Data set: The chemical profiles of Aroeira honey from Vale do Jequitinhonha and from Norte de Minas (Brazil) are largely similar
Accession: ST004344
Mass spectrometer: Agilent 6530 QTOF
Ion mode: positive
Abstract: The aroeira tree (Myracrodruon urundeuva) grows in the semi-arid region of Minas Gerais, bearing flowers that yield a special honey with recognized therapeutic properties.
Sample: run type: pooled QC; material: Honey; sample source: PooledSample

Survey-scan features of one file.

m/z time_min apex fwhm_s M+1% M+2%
121.051 1.17 6.3e4 4 7 -
381.145 1.26 7.9e3 55 - -
106.066 1.33 8.2e3 3 - -
149.024 1.35 9.1e4 6 10 1
242.944 1.40 5.2e3 64 - -
106.065 1.47 6.3e3 3 15 -
116.977 1.56 8.2e3 63 - -
106.066 1.82 9.1e3 4 13 -
120.954 2.09 1.4e4 6 - -
102.944 2.09 1.2e4 5 - -
166.959 2.09 7.3e3 6 19 14
413.267 2.09 6.3e3 55 35 -
110.009 2.10 4.4e4 3 15 17
182.963 2.10 2.9e4 3 - -
172.934 2.10 1.1e4 3 - -
184.960 2.10 8.0e3 3 14 -
183.964 2.10 7.0e3 3 - -
127.024 2.10 6.2e3 3 - -
112.972 2.10 6.1e3 3 - -
174.931 2.10 5.6e3 3 - -
161.980 2.11 6.2e3 5 - -
198.940 2.11 6.2e3 3 21 21
182.902 2.12 1.3e4 4 - -
169.895 2.12 7.0e3 3 - -
301.142 2.12 3.0e4 4 18 3
106.066 2.12 7.0e3 3 14 -
149.024 2.13 6.4e4 6 9 -
118.920 2.13 9.8e3 54 - -
922.010 2.14 3.4e4 6 22 -
136.931 2.15 1.1e4 61 - -
122.925 2.24 2.4e4 3 - -
290.848 2.24 1.4e4 3 - -
114.893 2.24 7.6e3 5 - -
274.874 2.24 6.6e3 3 - -
124.923 2.24 5.3e3 2 - -
112.896 2.25 1.4e4 5 - -
206.887 2.25 8.0e3 3 - -
212.852 2.25 7.3e3 4 - -
280.819 2.25 4.9e3 2 - -
317.115 2.26 1.0e4 4 - -
959.966 2.28 1.3e4 7 25 -
429.241 2.28 1.2e4 7 28 -
162.076 2.28 9.2e3 4 - -
380.096 2.29 8.8e4 3 13 9
364.122 2.29 3.2e4 3 17 -
342.141 2.30 2.0e5 3 13 3
324.130 2.30 6.5e4 3 14 -
306.119 2.30 3.4e4 4 15 -
206.103 2.31 3.5e4 3 11 -
110.072 2.31 1.3e4 8 9 -
504.192 2.31 1.2e4 5 20 -
319.142 2.31 6.6e3 3 - -
318.130 2.32 3.7e4 8 - -
300.120 2.32 1.8e4 8 - -
282.109 2.32 8.3e3 8 20 -
188.092 2.32 5.7e3 5 - -
326.145 2.33 1.3e4 5 18 -
238.120 2.33 1.2e4 7 15 -
136.931 2.33 7.4e3 5 - -
116.977 2.33 5.3e3 7 - -
118.921 2.33 6.4e3 5 - -
121.051 2.33 5.1e3 7 - -
280.140 2.35 4.1e4 4 11 -
265.025 2.36 8.3e3 3 - -
265.140 2.36 5.6e3 4 - -
219.018 2.37 1.3e4 3 8 -
247.130 2.37 5.2e3 3 - -
316.995 2.37 5.1e3 4 - -
266.161 2.38 2.6e5 3 12 2
385.093 2.38 1.5e4 4 15 -
296.135 2.38 1.3e4 5 14 -
435.058 2.38 7.2e3 3 - -
337.173 2.38 5.5e3 7 - -
497.059 2.38 5.1e3 3 - -
234.098 2.39 5.4e4 4 10 3
154.135 2.39 1.6e4 4 10 -
332.145 2.39 1.2e4 4 22 -
270.967 2.39 8.2e3 3 - -
252.108 2.39 7.6e3 4 - -
198.124 2.39 7.6e3 3 - -
262.129 2.39 7.3e3 3 - -
265.051 2.39 5.9e3 3 - -
295.012 2.39 5.8e3 3 - -
244.119 2.39 5.5e3 3 - -
307.061 2.39 5.2e3 3 - -
200.045 2.39 3.7e4 5 - -
149.024 2.39 3.3e4 3 8 -
494.198 2.39 1.7e4 3 16 8
174.969 2.39 1.5e4 3 - -
308.134 2.39 1.4e4 4 - -
143.019 2.39 1.3e4 3 18 -
145.010 2.39 7.7e3 3 - -
319.134 2.39 6.3e3 4 - -
187.018 2.39 6.2e3 3 - -
157.008 2.39 6.2e3 3 - -
405.051 2.39 5.4e3 4 24 -
325.072 2.39 5.3e3 2 - -
290.124 2.39 5.1e3 6 - -
247.040 2.39 5.1e3 3 - -
170.034 2.39 4.9e3 5 - -
114.948 2.39 4.9e3 3 - -
130.050 2.40 6.9e4 3 9 -
158.997 2.40 2.2e4 5 6 -
922.011 2.40 8.8e3 3 23 -
293.085 2.40 8.3e3 2 - -
480.183 2.40 6.5e3 9 - -
201.007 2.40 5.7e3 8 - -
362.098 2.41 1.2e5 3 28 -
250.093 2.41 3.0e4 4 11 -
281.071 2.41 3.0e4 8 20 -
371.101 2.41 1.5e4 2 - -
354.109 2.41 1.3e4 2 32 -
232.083 2.41 7.8e3 4 - -
383.115 2.41 6.9e3 3 - -
187.079 2.41 5.3e3 3 - -
277.001 2.41 5.2e3 3 - -
203.053 2.42 2.0e5 5 6 -
533.156 2.42 2.7e4 2 47 -
259.093 2.42 1.9e4 4 - -
277.104 2.42 9.5e3 4 - -
524.150 2.42 9.3e3 7 - -
443.626 2.42 7.6e3 2 - -
709.199 2.42 6.2e3 2 38 -
216.087 2.44 6.5e3 7 - -
200.546 2.44 5.5e3 5 - -
191.039 2.44 2.4e4 7 16 -
182.034 2.45 6.7e3 7 23 -
491.138 2.45 5.5e3 8 - -
104.108 2.46 3.1e5 3 6 -
509.149 2.46 1.5e5 5 19 5
272.067 2.46 1.9e4 5 22 -
525.124 2.46 1.8e4 5 22 -
382.084 2.46 1.2e4 13 - -
329.085 2.46 7.3e3 5 23 -
266.124 2.46 5.0e3 8 - -
176.093 2.46 4.9e3 3 - -
347.096 2.47 2.4e5 4 13 3
291.120 2.47 3.8e4 6 14 -
309.130 2.47 3.8e4 5 15 3
363.070 2.47 3.2e4 5 - -
273.109 2.47 2.9e4 6 14 -
342.141 2.47 2.6e4 5 16 -
443.124 2.47 2.2e4 7 - -
504.193 2.47 1.9e4 8 20 5
248.113 2.47 1.2e4 8 15 -
353.092 2.47 1.2e4 4 25 -
135.044 2.47 6.8e3 6 - -
635.179 2.47 5.5e3 7 39 -
489.100 2.47 5.0e3 4 - -
364.078 2.47 4.9e3 5 - -
473.127 2.48 2.4e4 4 24 6
123.045 2.48 1.2e4 6 12 -
111.045 2.48 1.1e4 7 13 -
229.071 2.48 9.0e3 6 13 -
110.976 2.48 7.9e3 9 - -
139.039 2.48 7.8e3 6 - -
163.060 2.48 7.0e3 7 - -
170.997 2.48 6.8e3 5 - -
468.171 2.48 5.9e3 5 - -
247.082 2.48 5.0e3 7 - -
145.050 2.49 5.4e4 6 8 8
289.093 2.49 2.6e4 6 14 -
241.071 2.49 1.8e4 6 15 -
115.039 2.49 1.6e4 6 10 -
325.114 2.49 1.2e4 7 19 -
223.061 2.49 1.0e4 6 16 -
199.061 2.49 9.3e3 8 - -
211.061 2.49 9.1e3 5 12 -
151.039 2.49 8.6e3 6 13 -
207.066 2.49 7.6e3 5 - -
169.050 2.49 5.8e3 6 - -
149.060 2.49 5.6e3 6 - -
163.040 2.49 5.0e3 7 - -
127.039 2.50 1.3e5 6 7 -
433.135 2.50 7.8e4 4 - -
271.082 2.50 3.4e4 6 - -
253.071 2.50 3.3e4 5 16 -
264.108 2.50 2.0e4 5 14 -
360.151 2.50 2.0e4 9 18 -
595.188 2.50 1.5e4 4 32 -
181.050 2.50 1.1e4 6 - -
235.061 2.50 1.1e4 4 17 -
193.050 2.50 9.5e3 6 11 -
225.083 2.50 8.7e3 6 - -
397.113 2.50 8.5e3 4 23 -
739.230 2.50 8.3e3 5 34 17
307.103 2.50 5.8e3 8 - -
567.192 2.50 5.6e3 4 23 -
379.104 2.50 5.5e3 4 20 -
177.055 2.50 5.4e3 5 - -
403.125 2.50 5.4e3 5 15 -
757.241 2.50 4.9e3 4 - -
109.029 2.50 5.2e4 7 10 -
415.124 2.50 3.0e4 4 21 7
577.177 2.50 2.4e4 5 27 8
451.145 2.50 1.5e4 4 25 9
165.055 2.50 7.7e3 5 16 -
144.066 2.50 4.9e3 16 - -
246.098 2.51 6.2e3 5 - -
471.183 2.52 5.9e3 4 21 -
707.222 2.53 1.2e4 4 26 -
116.107 2.53 6.5e3 3 - -
146.082 2.54 4.5e5 4 7 1
128.071 2.54 5.0e4 4 8 -
101.080 2.54 1.1e4 4 10 -
204.087 2.54 5.9e3 8 17 -
687.178 2.54 5.4e3 8 36 -
671.201 2.55 5.0e4 8 27 8
162.113 2.55 1.2e4 3 - -
995.307 2.55 7.8e3 5 45 27
833.255 2.55 1.5e4 6 30 16
383.081 2.56 8.6e3 13 18 -
365.107 2.57 1.0e6 12 14 3
381.080 2.57 8.6e4 13 - -
292.088 2.57 1.2e4 4 19 -
328.107 2.57 1.1e4 4 - -
244.065 2.57 7.9e3 4 - -
258.111 2.58 2.5e4 4 - -
310.097 2.58 7.6e3 4 - -
337.111 2.58 7.1e3 3 - -
354.109 2.58 6.9e3 4 - -
614.182 2.58 6.7e3 3 45 -
435.136 2.58 5.7e3 4 47 -
335.096 2.58 5.7e3 4 - -
486.182 2.58 5.1e3 20 - -
160.097 2.59 5.8e4 3 8 -
443.124 2.59 3.4e4 4 34 -
277.091 2.59 6.8e3 3 - -
451.111 2.59 6.2e3 4 40 -
148.097 2.60 1.3e4 3 - -
695.207 2.60 1.3e4 4 23 -
1013.315 2.60 5.1e3 8 - -
525.145 2.60 5.0e3 3 - -
851.264 2.60 1.3e4 8 35 -
691.206 2.60 5.8e3 11 - -
118.087 2.61 3.9e5 4 5 1
707.221 2.62 6.3e3 5 26 -
620.241 2.63 3.9e5 3 24 6
116.071 2.63 2.1e5 4 6 -
458.187 2.63 8.2e3 4 26 -
1036.305 2.64 1.1e4 5 85 -
782.293 2.64 8.1e3 4 38 -
1280.399 2.64 5.4e3 4 94 -
776.235 2.65 3.7e4 6 62 -
1028.319 2.65 1.8e4 5 85 -
1031.327 2.65 1.0e4 5 37 16
709.199 2.65 8.3e3 7 33 18
1020.327 2.65 8.1e3 5 70 -
768.245 2.65 7.3e3 7 79 -
527.159 2.66 4.1e5 9 18 5
524.150 2.66 3.5e4 9 41 -
543.133 2.66 2.6e4 9 22 16
784.221 2.66 1.1e4 6 80 -
296.126 2.66 9.8e3 5 - -
532.137 2.66 4.9e3 10 62 -
1109.345 2.66 6.4e3 7 115 -
516.162 2.66 6.1e3 9 59 -
277.090 2.66 5.9e3 4 - -
140.069 2.66 5.2e3 6 - -
365.106 2.67 5.5e5 15 13 3
689.211 2.67 5.3e4 11 27 -
381.080 2.67 3.1e4 9 16 9
857.261 2.67 1.3e4 4 68 -
695.709 2.67 5.7e3 4 - -
335.095 2.68 1.3e4 4 15 -
605.177 2.68 1.3e4 3 44 -
349.110 2.68 1.1e4 25 - -
353.092 2.68 1.0e4 5 27 -
439.142 2.68 6.4e3 3 - -
409.132 2.68 6.4e3 3 - -
547.145 2.68 6.3e3 10 27 26
443.124 2.69 2.8e4 7 34 -
168.066 2.69 1.8e4 3 - -
497.148 2.69 1.7e4 3 19 -
216.123 2.69 1.3e4 5 15 -
174.113 2.69 1.2e4 3 - -
378.176 2.69 6.8e3 5 34 -
234.135 2.69 5.7e3 4 - -
360.158 2.70 8.2e3 10 - -
559.096 2.70 6.9e3 5 29 -
277.001 2.70 6.7e3 9 - -
138.056 2.71 7.8e5 3 8 1
272.066 2.71 2.8e4 10 24 -
128.071 2.71 1.7e4 10 - -
349.072 2.71 6.8e3 21 13 -
116.047 2.71 6.6e3 4 - -
216.980 2.71 5.2e3 21 - -
263.060 2.71 5.1e3 11 - -
260.114 2.71 3.9e5 9 12 -
278.124 2.71 1.1e5 9 13 3
162.113 2.71 4.8e4 4 8 -
160.037 2.71 1.7e4 3 - -
232.120 2.71 1.5e4 8 - -
214.107 2.71 1.2e4 9 13 -
362.097 2.72 2.6e4 10 29 -
191.039 2.72 2.1e4 18 - -
130.086 2.72 2.0e4 5 - -
242.103 2.72 2.0e4 10 15 -
300.107 2.72 1.4e4 6 - -
204.056 2.72 4.9e3 26 - -
170.997 2.73 9.6e3 25 - -
157.008 2.73 8.7e3 28 - -
182.034 2.73 8.4e3 20 15 -
155.021 2.73 5.7e3 23 - -
281.071 2.74 1.6e4 12 12 -
200.044 2.74 1.1e4 19 18 -
707.220 2.74 5.1e3 9 33 -
186.969 2.75 7.4e3 22 - -
385.092 2.75 7.3e3 21 - -
201.007 2.75 5.3e3 26 - -
259.040 2.76 6.8e3 22 - -
112.050 2.82 7.4e3 5 - -
189.009 2.82 5.4e3 9 - -
292.139 2.82 9.8e3 10 16 -
187.018 2.82 5.0e3 26 - -
233.063 2.83 6.2e4 6 9 -
115.039 2.83 8.0e3 17 - -
296.076 2.83 7.1e3 7 - -
215.050 2.83 6.4e3 7 - -
206.045 2.83 6.2e3 7 - -
139.040 2.83 6.0e3 3 - -
111.045 2.84 1.3e4 7 - -
319.100 2.85 5.8e3 20 - -
217.069 2.86 7.4e3 14 - -
395.116 2.87 4.3e4 7 15 -
169.008 2.87 5.4e3 24 - -
363.090 2.88 2.0e4 8 15 -
440.177 2.88 1.2e4 11 22 -
379.121 2.89 5.8e4 17 16 -
203.053 2.89 5.8e4 28 - -
541.174 2.89 1.1e4 12 23 11
110.976 2.91 1.3e4 38 - -
158.997 2.91 6.9e3 26 - -
236.149 2.92 2.2e4 7 13 -
108.045 2.92 2.0e4 8 13 -
232.133 2.93 5.3e3 148 - -
347.095 2.93 5.0e4 16 15 -
144.102 2.94 4.4e4 6 10 -
291.106 2.94 9.4e3 11 22 -
345.080 2.96 1.0e4 6 17 -
126.055 2.98 6.9e3 7 - -
435.057 2.98 5.4e3 26 - -
335.095 3.00 1.0e4 5 17 -
321.116 3.04 1.4e4 5 16 -
317.121 3.04 1.1e4 6 22 -
317.086 3.04 6.7e3 7 - -
172.097 3.04 5.1e3 6 - -
130.087 3.10 2.0e4 4 9 -
407.116 3.10 5.4e3 7 16 -
136.062 3.12 6.8e4 4 8 -
119.036 3.13 8.0e3 4 - -
245.064 3.13 6.9e3 5 11 -
302.123 3.14 1.5e4 6 18 -
262.129 3.14 2.3e5 8 13 2
280.140 3.14 3.6e4 9 15 -
216.123 3.14 2.2e4 10 20 -
234.135 3.14 8.1e3 6 20 -
244.118 3.16 1.5e4 9 17 -
275.074 3.16 1.0e4 13 18 -
289.090 3.16 8.2e3 28 15 -
123.055 3.17 8.8e3 5 - -
123.056 3.18 8.3e3 7 - -
218.139 3.20 1.4e4 4 14 -
124.040 3.20 7.6e3 5 14 -
152.071 3.22 5.4e3 5 14 -
316.995 3.25 5.1e3 31 - -
144.102 3.28 4.2e4 4 10 -
106.066 3.30 5.0e3 4 - -
259.080 3.33 6.4e3 3 - -
245.064 3.36 1.4e4 3 14 -
146.118 3.36 6.0e3 4 - -
218.139 3.37 1.9e5 3 11 1
236.150 3.37 4.3e4 3 12 -
128.071 3.37 2.8e4 3 - -
294.101 3.37 9.9e3 4 14 -
124.040 3.37 9.7e3 3 - -
398.203 3.37 9.5e3 4 23 -
442.192 3.37 8.3e3 3 19 -
238.072 3.38 2.4e4 3 13 -
303.070 3.38 1.9e4 3 11 -
130.050 3.38 1.7e4 3 - -
256.082 3.38 1.5e4 3 13 -
383.145 3.38 1.2e4 2 19 -
274.093 3.38 1.1e4 3 - -
110.061 3.38 1.1e4 2 - -
407.117 3.38 8.6e3 4 19 -
158.118 3.38 7.6e3 3 - -
226.072 3.38 6.9e3 3 - -
491.138 3.38 6.8e3 3 20 -
363.090 3.38 6.6e3 5 - -
360.165 3.38 5.9e3 3 - -
399.141 3.38 5.8e3 4 - -
342.155 3.38 5.5e3 3 25 -
393.137 3.38 5.2e3 3 20 -
437.128 3.38 4.9e3 3 - -
314.086 3.39 6.4e4 3 14 -
361.112 3.39 5.5e3 5 22 -
338.124 3.40 3.1e4 4 20 -
329.085 3.41 2.5e4 12 13 -
106.065 3.43 5.6e3 6 - -
